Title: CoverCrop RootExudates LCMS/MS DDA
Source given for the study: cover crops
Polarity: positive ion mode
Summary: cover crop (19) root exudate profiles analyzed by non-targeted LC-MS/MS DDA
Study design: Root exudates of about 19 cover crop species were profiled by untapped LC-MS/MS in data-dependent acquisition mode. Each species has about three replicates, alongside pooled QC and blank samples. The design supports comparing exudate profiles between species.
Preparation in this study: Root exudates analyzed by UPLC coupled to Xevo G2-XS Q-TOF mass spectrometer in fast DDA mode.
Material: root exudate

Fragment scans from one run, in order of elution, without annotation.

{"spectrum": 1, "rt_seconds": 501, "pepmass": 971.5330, "peakList": [[147.0637, 4], [163.0620, 6], [405.3509, 16], [423.3625, 100], [424.3614, 20], [424.3776, 13], [451.3580, 9], [469.3656, 38], [470.3734, 12], [581.3851, 23], [582.3773, 6], [582.4001, 10], [599.4014, 5], [627.4011, 6], [667.2039, 4], [825.4677, 9], [826.4674, 6], [971.5380, 4]]}

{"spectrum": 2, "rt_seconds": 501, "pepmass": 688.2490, "peakList": [[157.0478, 7], [207.0673, 13], [215.0931, 62], [247.0982, 12], [265.1089, 100], [266.1152, 7], [363.1127, 6], [413.1227, 28], [414.1274, 5], [415.1369, 7], [421.1423, 9], [421.1582, 9], [454.3497, 8], [471.1662, 62], [472.1692, 13], [541.1685, 18], [542.1722, 6], [627.2099, 77]]}

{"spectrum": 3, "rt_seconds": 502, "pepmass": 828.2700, "peakList": [[149.0235, 14], [207.0667, 99], [265.1054, 33], [265.1177, 26], [266.1138, 12], [381.1142, 24], [413.1273, 91], [414.1277, 11], [471.1646, 45], [587.1733, 30], [588.1807, 11], [619.1727, 82], [619.1950, 59], [620.1846, 36], [627.2095, 21], [775.2283, 11], [793.2331, 100], [794.2401, 39]]}

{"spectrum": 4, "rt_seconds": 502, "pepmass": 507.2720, "peakList": [[103.0620, 10], [105.0709, 58], [106.0678, 9], [121.0551, 10], [121.0667, 63], [121.0795, 11], [133.0861, 24], [149.0240, 36], [207.0662, 100], [208.0684, 10], [208.0778, 9], [208.1731, 13], [210.1294, 9], [226.1839, 29], [265.1082, 51], [265.1214, 17], [374.2074, 8], [507.2718, 15]]}

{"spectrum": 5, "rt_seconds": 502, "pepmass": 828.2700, "peakList": [[207.0644, 64], [208.0704, 9], [215.0972, 11], [265.1088, 39], [381.1221, 25], [413.1234, 65], [413.1381, 16], [414.1263, 16], [439.1655, 11], [471.1583, 12], [561.1392, 12], [587.1684, 13], [619.1808, 100], [620.1885, 35], [775.2274, 9], [793.2310, 40], [793.2572, 16], [794.2515, 23]]}

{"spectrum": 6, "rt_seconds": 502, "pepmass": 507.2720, "peakList": [[87.0475, 18], [89.0658, 17], [105.0716, 89], [119.0524, 27], [121.0284, 18], [121.0665, 100], [133.0915, 45], [147.0820, 31], [149.0251, 76], [185.1404, 21], [207.0666, 98], [208.0745, 48], [208.1776, 56], [226.1848, 27], [265.1057, 47], [265.1151, 35], [303.1951, 35], [507.2659, 26]]}

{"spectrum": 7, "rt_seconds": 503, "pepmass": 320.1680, "peakList": [[83.0873, 3], [121.1042, 3], [128.0460, 28], [129.0283, 8], [129.0352, 6], [139.0161, 3], [156.0410, 100], [157.0432, 4], [193.1043, 7], [201.0463, 3], [211.1053, 8], [221.0940, 3], [238.1194, 98], [239.1230, 11], [260.1753, 3], [261.1872, 3], [262.1830, 3], [262.1945, 9]]}

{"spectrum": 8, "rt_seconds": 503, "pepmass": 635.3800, "peakList": [[149.0243, 47], [189.0558, 9], [207.0648, 100], [207.0759, 21], [265.1024, 26], [266.1322, 8], [355.0847, 41], [378.0672, 8], [413.1142, 10], [413.1291, 24], [413.2035, 10], [414.1419, 17], [471.1705, 15], [564.2272, 9], [594.2547, 9], [617.3580, 13], [618.4364, 9], [619.1719, 12]]}

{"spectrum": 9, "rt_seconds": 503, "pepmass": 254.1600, "peakList": [[91.0527, 38], [93.0719, 61], [105.0691, 38], [123.1220, 29], [135.1165, 31], [149.1363, 44], [163.1577, 28], [172.0730, 72], [183.1122, 25], [184.1126, 100], [196.1139, 72], [198.1324, 29], [205.2087, 62], [212.1055, 33], [224.1436, 43], [225.1523, 59], [238.1613, 80], [239.1533, 43]]}

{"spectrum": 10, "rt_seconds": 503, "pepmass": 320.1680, "peakList": [[83.0864, 3], [109.1099, 5], [119.0866, 4], [128.0466, 26], [129.0295, 9], [129.0395, 4], [139.0186, 4], [147.1231, 3], [156.0407, 100], [157.0440, 5], [193.0944, 4], [193.1084, 3], [201.0484, 4], [210.0722, 3], [211.1104, 9], [221.0900, 4], [238.1192, 82], [239.1246, 11]]}

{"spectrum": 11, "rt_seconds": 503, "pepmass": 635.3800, "peakList": [[100.1135, 6], [135.0782, 5], [149.0223, 26], [149.0319, 7], [207.0644, 100], [247.0997, 9], [265.1039, 19], [265.1139, 42], [301.1305, 5], [309.2146, 4], [355.0862, 17], [413.1220, 51], [471.1705, 13], [519.2975, 7], [555.4429, 6], [561.1376, 17], [563.3685, 5], [619.1894, 23]]}

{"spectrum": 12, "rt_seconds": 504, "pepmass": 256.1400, "peakList": [[171.1121, 12], [184.1086, 21], [185.1210, 12], [186.1005, 11], [198.1283, 12], [199.1385, 29], [200.1074, 100], [200.1396, 13], [201.1195, 11], [214.1253, 89], [215.1230, 20], [222.1305, 13], [226.1331, 13], [226.1663, 10], [227.1684, 12], [238.1592, 11], [240.0872, 11], [241.0981, 18]]}

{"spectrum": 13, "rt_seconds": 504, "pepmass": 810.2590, "peakList": [[149.0216, 10], [157.0505, 38], [166.0878, 10], [207.0678, 54], [208.0706, 6], [265.1063, 86], [363.1093, 100], [364.1130, 20], [413.1217, 32], [471.1547, 5], [471.1694, 17], [472.1795, 7], [570.1657, 5], [619.1594, 6], [619.1821, 10], [768.6840, 7], [775.2520, 7], [793.2236, 8]]}

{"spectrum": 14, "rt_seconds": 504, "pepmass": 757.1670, "peakList": [[113.0713, 2], [113.1125, 1], [207.0643, 6], [229.0461, 17], [232.1217, 1], [281.1237, 1], [345.0739, 2], [345.1671, 1], [413.1193, 1], [413.1390, 2], [414.1363, 3], [480.1155, 1], [627.2188, 1], [677.4963, 1], [696.4329, 1], [699.3856, 2], [716.1083, 1], [757.1750, 100]]}

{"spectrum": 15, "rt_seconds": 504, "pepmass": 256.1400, "peakList": [[167.0766, 19], [171.1091, 42], [184.1102, 46], [186.0893, 19], [186.0976, 11], [199.1372, 46], [200.1086, 100], [200.1463, 15], [212.1477, 21], [213.1482, 12], [214.1242, 63], [214.1615, 11], [215.1290, 13], [226.1249, 41], [226.1539, 12], [226.1645, 13], [227.1651, 28], [241.1004, 18]]}

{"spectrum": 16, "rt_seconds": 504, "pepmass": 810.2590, "peakList": [[120.0858, 6], [123.1251, 13], [149.0206, 8], [149.0280, 7], [157.0515, 55], [207.0635, 55], [265.1108, 100], [266.1038, 7], [363.0983, 38], [363.1147, 82], [413.1153, 10], [413.1344, 15], [471.1570, 13], [569.1631, 16], [619.1738, 7], [619.1918, 19], [769.4026, 10], [775.2136, 14]]}

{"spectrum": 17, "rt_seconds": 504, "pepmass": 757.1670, "peakList": [[113.0795, 4], [120.0664, 2], [154.0658, 2], [157.0541, 2], [207.0625, 5], [208.0721, 2], [229.0407, 6], [229.0507, 11], [235.1504, 2], [265.1077, 3], [381.1543, 2], [413.1110, 2], [413.1263, 5], [417.3101, 2], [421.1568, 2], [435.1062, 2], [492.2621, 2], [757.1730, 100]]}

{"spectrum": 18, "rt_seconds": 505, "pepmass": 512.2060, "peakList": [[149.0256, 13], [188.0705, 19], [189.0574, 9], [207.0671, 22], [208.0652, 4], [215.0542, 11], [230.1188, 30], [231.1221, 6], [247.0956, 5], [247.1084, 4], [265.1067, 17], [266.1138, 4], [288.1613, 25], [289.1654, 5], [336.0876, 100], [337.0927, 12], [337.1108, 3], [354.0988, 5]]}

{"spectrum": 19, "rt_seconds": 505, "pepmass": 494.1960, "peakList": [[135.0764, 5], [149.0206, 12], [149.0298, 11], [184.1323, 4], [188.0700, 29], [189.0555, 29], [189.0734, 6], [207.0676, 16], [230.1106, 7], [230.1209, 22], [231.1181, 5], [237.1201, 8], [247.0977, 16], [288.1619, 18], [336.0878, 100], [337.0956, 17], [354.1035, 6], [477.2428, 5]]}

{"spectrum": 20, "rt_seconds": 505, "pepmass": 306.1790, "peakList": [[91.0565, 29], [97.0658, 93], [100.1143, 32], [135.0862, 29], [145.0985, 28], [164.1176, 32], [190.1348, 31], [192.1385, 79], [192.1535, 51], [206.1177, 87], [208.0621, 30], [208.1022, 35], [208.1731, 30], [210.1381, 35], [225.0804, 41], [261.2296, 73], [261.2495, 35], [289.2291, 100]]}

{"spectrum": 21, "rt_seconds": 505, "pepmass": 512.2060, "peakList": [[149.0205, 8], [149.0278, 8], [188.0715, 14], [189.0540, 7], [207.0656, 30], [215.0515, 10], [215.0606, 3], [230.1187, 17], [247.1052, 4], [265.1066, 18], [288.1594, 17], [336.0874, 100], [336.1109, 5], [337.0930, 13], [354.0986, 3], [355.0927, 3], [436.1824, 4], [494.2433, 3]]}

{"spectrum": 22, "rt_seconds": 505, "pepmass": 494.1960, "peakList": [[140.1141, 6], [149.0231, 33], [188.0703, 20], [189.0544, 14], [207.0641, 15], [208.0751, 6], [230.1162, 18], [247.0859, 6], [247.0948, 6], [248.1081, 5], [284.1610, 7], [288.1541, 7], [288.1675, 7], [316.2412, 10], [336.0880, 100], [337.0912, 17], [339.0923, 7], [477.3887, 6]]}

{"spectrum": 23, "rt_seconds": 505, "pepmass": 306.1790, "peakList": [[69.0729, 20], [94.0654, 21], [97.0633, 23], [107.0861, 21], [117.0763, 20], [123.0795, 23], [133.1058, 26], [135.1239, 18], [187.1565, 19], [190.1283, 19], [192.1378, 60], [197.1424, 24], [206.1202, 25], [249.1478, 33], [260.2005, 24], [261.1901, 35], [261.2382, 33], [289.2265, 100]]}

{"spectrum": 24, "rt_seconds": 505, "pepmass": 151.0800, "peakList": [[67.0512, 40], [68.9814, 100], [69.9954, 100], [81.0606, 53], [89.0386, 73], [91.0521, 44], [91.0573, 60], [94.0384, 58], [104.0500, 36], [105.0672, 35], [106.0636, 38], [107.0868, 40], [109.0761, 33], [121.0574, 42], [122.0529, 35], [123.0881, 36], [124.0802, 45], [138.9761, 35]]}

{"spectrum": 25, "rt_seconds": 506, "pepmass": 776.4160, "peakList": [[116.0705, 14], [133.0615, 3], [146.0629, 5], [146.0696, 3], [247.1086, 17], [252.1933, 3], [265.1215, 8], [279.1389, 5], [382.1754, 3], [392.1607, 7], [410.1716, 100], [411.1749, 20], [480.2737, 4], [525.2365, 44], [526.2423, 15], [661.3608, 7], [662.3625, 3], [776.4153, 14]]}

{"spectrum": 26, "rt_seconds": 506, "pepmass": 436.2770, "peakList": [[135.0793, 12], [138.1272, 10], [159.1065, 6], [163.1105, 7], [248.1970, 8], [248.2059, 11], [251.1152, 8], [261.1842, 100], [261.1991, 28], [266.2117, 36], [318.2171, 9], [374.2773, 8], [400.2843, 19], [400.3007, 6], [401.2883, 11], [418.2960, 17], [419.2889, 7], [436.2710, 14]]}

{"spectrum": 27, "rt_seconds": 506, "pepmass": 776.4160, "peakList": [[116.0693, 7], [146.0562, 7], [229.0955, 6], [247.1079, 32], [252.1980, 6], [265.1122, 7], [382.1818, 8], [392.1657, 7], [410.1722, 100], [411.1610, 8], [411.1791, 17], [521.8779, 6], [525.2365, 43], [526.2468, 8], [570.1813, 5], [643.3517, 8], [758.4276, 7], [759.3959, 6]]}

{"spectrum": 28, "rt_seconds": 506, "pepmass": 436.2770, "peakList": [[109.0684, 22], [110.1044, 9], [135.0812, 14], [210.1543, 10], [245.1259, 9], [248.1936, 11], [248.2165, 9], [255.0954, 9], [261.1877, 100], [266.2128, 44], [267.2261, 10], [280.1989, 11], [282.1237, 9], [337.1722, 11], [400.2877, 51], [418.2516, 9], [418.3043, 20], [436.2734, 16]]}

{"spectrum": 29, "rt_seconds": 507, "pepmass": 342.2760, "peakList": [[105.0347, 38], [107.0963, 2], [117.0712, 2], [121.0705, 2], [135.0823, 26], [145.0642, 3], [160.9726, 3], [173.0609, 100], [209.1305, 4], [237.1269, 4], [255.1422, 10], [265.1228, 3], [325.1574, 3], [327.1311, 5]]}

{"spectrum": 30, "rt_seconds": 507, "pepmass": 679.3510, "peakList": [[146.0609, 50], [207.0636, 12], [207.0735, 5], [219.1133, 7], [224.2004, 16], [247.1082, 100], [248.1087, 6], [252.1945, 5], [263.1053, 6], [265.1111, 9], [283.1316, 7], [383.1700, 3], [413.1192, 5], [428.1825, 52], [429.1690, 3], [429.1913, 10], [606.7700, 3], [619.1904, 6]]}

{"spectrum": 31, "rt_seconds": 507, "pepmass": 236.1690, "peakList": [[91.0524, 3], [93.0723, 3], [95.0866, 2], [107.0895, 3], [112.0776, 4], [121.0984, 3], [134.0594, 2], [165.0650, 3], [181.1056, 2], [206.1030, 7], [207.0965, 4], [207.1066, 5], [208.1144, 10], [220.1109, 3], [220.1200, 3], [221.1213, 100], [222.1185, 6], [234.1855, 3]]}

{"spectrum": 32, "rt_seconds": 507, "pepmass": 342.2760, "peakList": [[77.0374, 2], [105.0325, 30], [105.0402, 7], [117.0701, 2], [135.0820, 18], [145.0662, 4], [173.0605, 100], [209.1398, 2], [231.2055, 3], [255.1331, 2], [265.1213, 3], [326.1394, 2], [327.1330, 3]]}

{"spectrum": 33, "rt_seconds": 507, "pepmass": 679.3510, "peakList": [[146.0603, 46], [207.0679, 35], [219.1149, 13], [224.1995, 16], [247.1095, 100], [248.1114, 12], [252.1974, 11], [265.1023, 9], [265.1153, 14], [318.2423, 7], [373.1889, 9], [383.1601, 10], [402.2416, 9], [410.1688, 13], [413.1231, 20], [428.1770, 33], [428.1909, 38], [619.1781, 10]]}

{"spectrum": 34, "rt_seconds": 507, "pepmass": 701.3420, "peakList": [[133.0941, 93], [207.0665, 95], [209.1176, 59], [265.1115, 96], [345.1494, 60], [371.2399, 71], [394.1646, 63], [413.1235, 87], [419.2227, 67], [482.2720, 100], [519.2176, 69], [521.3035, 81], [538.3135, 69], [554.2875, 53], [649.4032, 57], [683.2975, 76], [683.3306, 55], [683.3544, 60]]}

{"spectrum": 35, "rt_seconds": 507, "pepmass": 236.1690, "peakList": [[98.0591, 3], [107.0860, 5], [121.1007, 3], [123.0847, 2], [129.1154, 3], [133.0698, 2], [135.1197, 4], [149.0226, 2], [149.1382, 2], [164.1619, 2], [165.1068, 2], [184.1219, 3], [194.1036, 3], [208.1131, 11], [209.1160, 3], [220.1120, 18], [221.1207, 100], [222.1281, 13]]}

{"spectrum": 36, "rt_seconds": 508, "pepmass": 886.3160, "peakList": [[207.0654, 42], [207.0757, 10], [265.1087, 100], [266.1135, 10], [277.0719, 2], [381.1162, 2], [413.1229, 79], [414.1263, 16], [421.1525, 12], [471.1666, 23], [599.2636, 9], [627.2151, 2], [793.2203, 4], [793.2542, 7], [794.2461, 5], [851.2778, 54], [851.3410, 2], [852.2814, 26]]}

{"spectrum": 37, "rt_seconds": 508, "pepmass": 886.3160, "peakList": [[207.0646, 44], [208.0726, 4], [265.1061, 84], [265.1187, 20], [266.1109, 9], [311.1280, 4], [413.1227, 100], [414.1276, 13], [414.1473, 5], [421.1529, 8], [471.1676, 25], [599.2662, 20], [793.2351, 9], [794.2401, 5], [851.2760, 57], [851.3163, 5], [852.2826, 29], [886.3130, 4]]}

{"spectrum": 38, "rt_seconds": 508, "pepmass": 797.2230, "peakList": [[127.0386, 1], [207.0675, 2], [229.0695, 1], [241.1048, 1], [247.1041, 1], [327.1174, 1], [413.1151, 1], [555.3559, 1], [583.2479, 1], [591.1394, 2], [627.2566, 1], [717.4517, 1], [721.1893, 1], [727.1875, 1], [738.5004, 2], [779.3925, 1], [780.4545, 1], [797.2275, 100]]}

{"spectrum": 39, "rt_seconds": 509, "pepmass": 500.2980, "peakList": [[83.0853, 9], [100.1131, 100], [207.0656, 8], [229.1210, 3], [232.9847, 3], [245.0810, 3], [259.1583, 4], [265.1068, 4], [321.1868, 4], [329.0914, 3], [337.1111, 3], [402.1518, 4], [427.2346, 4], [437.2079, 4], [441.1566, 3], [482.2898, 3], [483.3521, 5], [500.3014, 7]]}

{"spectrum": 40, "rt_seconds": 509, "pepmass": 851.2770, "peakList": [[149.0283, 6], [207.0663, 35], [208.0718, 3], [215.0976, 4], [247.0964, 14], [265.1070, 8], [355.0838, 12], [413.1235, 36], [414.1273, 6], [421.1522, 5], [483.1409, 3], [619.1871, 4], [627.2117, 3], [793.2385, 4], [793.4590, 3], [823.7673, 3], [834.2832, 4], [851.2790, 100]]}

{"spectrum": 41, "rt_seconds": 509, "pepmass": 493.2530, "peakList": [[120.0815, 100], [149.0289, 19], [171.1491, 19], [174.1392, 15], [199.1486, 14], [219.1529, 56], [247.1381, 41], [247.1522, 22], [248.1461, 16], [267.1478, 53], [268.1598, 18], [295.1511, 22], [346.2230, 19], [360.1897, 20], [395.2448, 23], [396.2448, 14], [419.1673, 14], [475.3458, 26]]}

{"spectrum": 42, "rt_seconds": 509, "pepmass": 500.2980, "peakList": [[83.0854, 6], [100.1125, 100], [121.0712, 5], [149.0257, 3], [163.1527, 4], [212.1299, 3], [219.1776, 2], [265.1100, 5], [365.1606, 2], [377.1408, 3], [400.2499, 2], [401.1957, 2], [419.2783, 5], [454.2536, 9], [465.2234, 3], [466.8545, 3], [484.2851, 4], [500.2974, 9]]}

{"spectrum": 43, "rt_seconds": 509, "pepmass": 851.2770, "peakList": [[207.0649, 43], [247.0976, 10], [265.1092, 22], [266.1113, 4], [320.2641, 4], [355.0823, 7], [363.1047, 5], [413.1251, 47], [414.1288, 8], [421.1695, 5], [453.1560, 5], [454.1766, 5], [471.1687, 4], [472.1751, 5], [793.2303, 9], [794.2540, 4], [834.2725, 4], [851.2761, 100]]}

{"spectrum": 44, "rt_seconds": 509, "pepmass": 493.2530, "peakList": [[120.0865, 12], [189.0598, 23], [199.1475, 13], [219.1474, 100], [220.1577, 12], [241.1957, 39], [247.1497, 35], [259.1059, 20], [267.1534, 33], [279.2295, 12], [295.1479, 31], [300.2359, 18], [303.2435, 18], [336.0858, 26], [395.2465, 16], [457.2374, 15], [475.2261, 12], [476.2675, 12]]}

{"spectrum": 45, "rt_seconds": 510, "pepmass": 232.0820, "peakList": [[91.0595, 6], [92.0629, 6], [105.0680, 6], [126.0519, 7], [127.0562, 59], [128.0466, 11], [128.0556, 31], [128.0627, 31], [129.0647, 20], [129.0761, 10], [131.0878, 9], [133.1014, 15], [154.0665, 100], [155.0677, 11], [158.1237, 14], [217.1272, 8], [217.1660, 9], [230.0970, 6]]}

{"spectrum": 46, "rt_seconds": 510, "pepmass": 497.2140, "peakList": [[89.0597, 10], [110.0348, 44], [123.0441, 15], [123.0543, 16], [127.0553, 9], [171.1181, 10], [205.1625, 12], [207.0599, 13], [210.0784, 37], [210.0897, 100], [211.0882, 14], [281.1724, 11], [309.1362, 23], [311.1461, 14], [311.1604, 10], [347.2645, 13], [370.2263, 14], [481.3178, 10]]}

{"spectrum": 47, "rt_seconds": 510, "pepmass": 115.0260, "peakList": [[62.0169, 11], [63.0211, 4], [65.0329, 11], [65.0412, 12], [74.0173, 12], [75.0150, 7], [86.0107, 4], [86.0221, 4], [87.0283, 6], [89.0387, 100], [89.0491, 26], [90.0428, 3]]}

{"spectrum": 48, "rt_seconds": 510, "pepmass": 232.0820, "peakList": [[112.0407, 7], [119.0875, 11], [127.0564, 38], [128.0468, 10], [128.0558, 8], [128.0645, 25], [129.0732, 22], [130.0916, 10], [131.0805, 7], [134.0998, 10], [144.0844, 9], [150.1154, 10], [154.0652, 100], [159.1140, 10], [191.0950, 7], [203.1004, 27], [204.0989, 9], [218.1155, 9]]}

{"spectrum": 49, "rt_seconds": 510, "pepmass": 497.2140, "peakList": [[110.0337, 18], [123.0468, 7], [133.0876, 8], [159.0887, 8], [209.0813, 9], [210.0867, 100], [228.0272, 10], [281.1361, 11], [281.1516, 16], [281.2755, 11], [283.1349, 7], [309.1391, 14], [311.1576, 12], [331.1561, 6], [404.1393, 7], [456.2972, 7], [467.2324, 8], [470.2313, 7]]}

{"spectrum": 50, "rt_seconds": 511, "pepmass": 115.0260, "peakList": [[62.0168, 10], [62.0202, 6], [63.0238, 35], [65.0387, 29], [66.0440, 10], [74.0142, 11], [75.0127, 9], [88.0260, 7], [89.0386, 100], [89.0458, 17], [90.0399, 13], [98.0115, 8]]}

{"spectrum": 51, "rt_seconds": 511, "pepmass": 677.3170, "peakList": [[100.1203, 4], [112.1163, 2], [149.0302, 3], [207.0635, 8], [207.0755, 4], [265.1005, 3], [265.1155, 5], [278.2395, 2], [362.7320, 5], [370.2003, 4], [453.2092, 3], [477.2665, 3], [595.2473, 3], [612.4596, 5], [627.3328, 3], [660.3396, 2], [669.3051, 2], [677.3262, 100]]}

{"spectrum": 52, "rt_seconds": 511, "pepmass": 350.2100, "peakList": [[142.9375, 5], [179.0857, 4], [203.1400, 7], [207.1447, 4], [231.1369, 6], [234.1628, 7], [263.1758, 6], [268.2034, 24], [272.1937, 5], [276.2556, 4], [304.2407, 35], [305.1429, 5], [305.2444, 5], [311.1295, 4], [314.2091, 4], [314.2239, 12], [332.2333, 100], [333.2396, 27]]}

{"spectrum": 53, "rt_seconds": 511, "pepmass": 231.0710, "peakList": [[77.0376, 14], [91.0570, 14], [117.0776, 27], [119.0830, 18], [121.0618, 14], [128.0599, 37], [129.0684, 33], [130.0774, 27], [141.0679, 25], [142.0797, 100], [143.0804, 20], [147.1198, 20], [157.1029, 76], [173.1040, 16], [185.0940, 22], [190.0625, 23], [190.0712, 14], [203.1112, 18]]}

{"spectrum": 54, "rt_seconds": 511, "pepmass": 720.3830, "peakList": [[146.0617, 17], [215.1016, 16], [267.1204, 27], [274.1254, 47], [280.2610, 12], [310.1412, 17], [393.1519, 24], [403.2072, 16], [409.1914, 11], [411.2606, 18], [455.1924, 100], [455.2174, 20], [456.2004, 24], [540.3068, 12], [570.2864, 13], [588.8214, 14], [640.4254, 12], [679.3857, 20]]}

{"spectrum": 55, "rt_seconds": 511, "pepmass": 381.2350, "peakList": [[91.0560, 10], [109.0648, 14], [135.0763, 9], [135.1175, 24], [145.1055, 19], [153.1283, 16], [163.1070, 9], [163.1172, 10], [165.1263, 13], [165.1359, 17], [210.1249, 10], [210.1322, 31], [233.1933, 10], [299.1159, 20], [335.2636, 8], [345.2444, 18], [363.2550, 100], [364.2608, 13]]}

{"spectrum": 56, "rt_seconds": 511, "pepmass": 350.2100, "peakList": [[104.1109, 6], [163.1208, 7], [175.1410, 7], [187.1504, 8], [193.0376, 8], [203.1397, 6], [231.1386, 24], [234.1631, 11], [268.2108, 94], [269.2123, 31], [277.1378, 6], [304.2388, 35], [314.2182, 15], [318.0865, 14], [332.2345, 100], [332.2494, 28], [333.2380, 14], [333.2665, 10]]}

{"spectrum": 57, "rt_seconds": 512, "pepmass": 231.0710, "peakList": [[91.0522, 28], [105.0716, 26], [119.0861, 9], [129.0711, 32], [135.0698, 16], [141.0708, 8], [142.0811, 100], [143.0803, 11], [143.0902, 14], [157.1018, 42], [157.1113, 10], [160.0838, 16], [160.0931, 10], [170.0716, 12], [185.1037, 9], [188.1542, 10], [203.0904, 19], [214.1715, 12]]}

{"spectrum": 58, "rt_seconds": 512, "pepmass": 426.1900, "peakList": [[105.0701, 34], [110.0354, 68], [123.0385, 41], [123.0459, 28], [138.0625, 100], [138.0720, 57], [139.0648, 41], [171.0641, 31], [198.2301, 29], [207.1176, 31], [209.0863, 54], [210.0899, 51], [211.1131, 37], [212.0930, 52], [238.1143, 56], [326.1640, 37], [327.1573, 49], [417.7869, 41]]}

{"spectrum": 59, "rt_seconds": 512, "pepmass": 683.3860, "peakList": [[89.0596, 20], [105.0713, 65], [117.0967, 12], [121.0651, 59], [131.0716, 10], [133.0850, 100], [165.0897, 44], [177.1129, 25], [193.1064, 11], [209.1167, 19], [235.1311, 14], [269.1551, 17], [341.2171, 10], [356.1018, 19], [454.2866, 12], [569.3094, 11], [602.3375, 11], [666.2952, 11]]}

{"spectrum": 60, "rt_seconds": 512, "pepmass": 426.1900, "peakList": [[107.0517, 23], [121.1068, 19], [124.0434, 25], [134.0972, 26], [138.0689, 100], [139.0731, 44], [178.1366, 22], [190.1249, 20], [201.1666, 26], [207.0708, 22], [209.0725, 18], [210.0842, 75], [211.0965, 33], [238.1098, 34], [239.1267, 19], [240.1313, 25], [305.1054, 33], [336.2888, 20]]}

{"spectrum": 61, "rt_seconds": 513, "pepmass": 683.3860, "peakList": [[87.0447, 26], [89.0631, 29], [105.0714, 38], [121.0658, 100], [131.0841, 21], [133.0836, 63], [133.0907, 53], [225.1283, 39], [229.0439, 35], [241.1209, 29], [269.1541, 36], [289.1398, 24], [401.2312, 21], [435.1066, 21], [460.2345, 24], [637.3784, 44], [638.3884, 20], [683.3867, 71]]}

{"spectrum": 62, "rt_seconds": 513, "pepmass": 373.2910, "peakList": [[209.1652, 100], [210.1689, 11], [291.2412, 55], [292.2412, 8], [292.2584, 8]]}

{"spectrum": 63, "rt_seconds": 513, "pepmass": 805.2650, "peakList": [[87.0979, 2], [207.0615, 2], [265.1026, 2], [374.2049, 2], [443.6841, 1], [556.3120, 3], [560.2671, 1], [608.1976, 1], [616.1310, 1], [627.2874, 1], [660.3464, 2], [704.6829, 1], [707.1729, 2], [754.1091, 2], [754.1792, 2], [788.3267, 2], [789.2458, 2], [805.2655, 100]]}

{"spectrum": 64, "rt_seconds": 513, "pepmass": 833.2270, "peakList": [[149.0238, 2], [157.0593, 2], [208.0345, 2], [395.1320, 1], [402.3396, 2], [404.1664, 4], [554.3278, 1], [599.3869, 2], [619.1750, 2], [668.1968, 2], [742.8759, 2], [749.3956, 2], [786.0585, 2], [791.9343, 2], [814.3715, 2], [816.4759, 2], [825.3868, 2], [833.2290, 100]]}

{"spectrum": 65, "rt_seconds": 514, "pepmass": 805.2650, "peakList": [[149.0336, 2], [207.0627, 1], [210.1258, 2], [238.1838, 1], [300.3114, 2], [350.6689, 4], [377.7054, 2], [413.1258, 2], [413.9425, 2], [543.6584, 3], [580.7565, 2], [596.2866, 1], [597.4894, 2], [635.2733, 1], [685.2039, 2], [715.3562, 2], [716.6907, 3], [805.2681, 100]]}

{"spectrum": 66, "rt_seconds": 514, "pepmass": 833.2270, "peakList": [[187.1366, 3], [264.1567, 3], [365.1333, 3], [407.2244, 3], [411.7492, 5], [438.4244, 2], [475.9956, 2], [531.1198, 3], [565.3472, 3], [567.2875, 2], [625.7740, 3], [660.1783, 3], [700.3325, 2], [749.4121, 8], [790.2519, 3], [798.7305, 4], [816.9706, 4], [833.2305, 100]]}

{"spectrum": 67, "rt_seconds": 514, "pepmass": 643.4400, "peakList": [[117.0712, 25], [117.0896, 100], [117.0967, 23], [149.0208, 24], [149.0275, 34], [177.1168, 19], [207.0701, 22], [229.0530, 33], [233.1816, 47], [247.1053, 21], [265.1025, 20], [315.1996, 25], [335.2212, 20], [355.1023, 24], [380.1890, 20], [392.2612, 26], [445.1604, 22], [625.4040, 27]]}

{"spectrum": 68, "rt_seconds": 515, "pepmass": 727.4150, "peakList": [[89.0608, 60], [105.0697, 32], [121.0629, 69], [121.0707, 16], [129.0736, 17], [133.0862, 44], [133.0922, 100], [147.0818, 21], [217.0234, 25], [221.1409, 12], [223.1119, 28], [252.1442, 12], [269.1542, 52], [359.1025, 16], [364.1702, 13], [415.2752, 16], [719.3449, 14], [727.4208, 39]]}

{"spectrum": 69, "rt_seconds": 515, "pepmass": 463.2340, "peakList": [[89.0622, 100], [105.0697, 76], [131.0716, 44], [131.0856, 33], [132.1045, 48], [133.0525, 33], [179.0947, 36], [195.1322, 42], [200.0747, 39], [207.0613, 50], [265.1157, 34], [270.1520, 69], [281.1327, 35], [340.1179, 37], [341.1145, 64], [446.2921, 76], [446.3132, 55], [446.3284, 38]]}

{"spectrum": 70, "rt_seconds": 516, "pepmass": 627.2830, "peakList": [[130.0833, 3], [174.0334, 3], [229.0509, 4], [251.1298, 4], [265.1042, 8], [280.1972, 3], [340.1639, 3], [413.1211, 4], [445.6790, 3], [460.1766, 3], [471.2419, 11], [529.3004, 5], [557.2381, 3], [557.3430, 7], [583.3240, 5], [596.2283, 4], [610.3343, 4], [627.2853, 100]]}

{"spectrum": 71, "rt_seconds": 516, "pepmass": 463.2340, "peakList": [[105.0641, 59], [149.1318, 45], [191.1803, 45], [206.1208, 48], [207.0657, 48], [226.2200, 54], [291.1505, 53], [337.1333, 42], [340.1123, 100], [341.0984, 80], [341.1124, 52], [360.9306, 42], [362.1130, 49], [381.1708, 82], [401.3134, 85], [433.3205, 56], [446.2808, 65], [463.2385, 80]]}

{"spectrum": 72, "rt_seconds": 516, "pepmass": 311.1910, "peakList": [[79.0520, 9], [81.0714, 14], [91.0561, 23], [93.0690, 16], [95.0514, 7], [95.0867, 100], [97.0672, 10], [107.0817, 10], [113.0954, 7], [131.0873, 10], [133.1002, 7], [135.1143, 10], [135.1260, 9], [141.0929, 18], [145.1018, 8], [167.1057, 8], [173.1332, 8], [191.1469, 7]]}

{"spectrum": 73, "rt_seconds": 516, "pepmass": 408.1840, "peakList": [[123.0863, 35], [135.0850, 59], [189.0602, 29], [215.1056, 29], [225.1276, 24], [242.1939, 35], [243.1395, 26], [299.1505, 25], [300.2295, 34], [326.1976, 30], [327.1738, 45], [338.1725, 47], [348.2364, 24], [367.1508, 100], [367.1914, 42], [368.2661, 40], [373.2833, 88], [391.2309, 31]]}

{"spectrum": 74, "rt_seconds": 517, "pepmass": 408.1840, "peakList": [[100.1178, 80], [135.0856, 67], [194.1166, 43], [204.0990, 37], [220.1811, 49], [243.1371, 49], [245.1842, 37], [256.1725, 51], [265.1152, 42], [274.1829, 52], [304.1671, 49], [318.2377, 54], [322.2034, 37], [362.2833, 38], [373.2876, 66], [390.2050, 55], [390.2507, 61], [391.2946, 100]]}
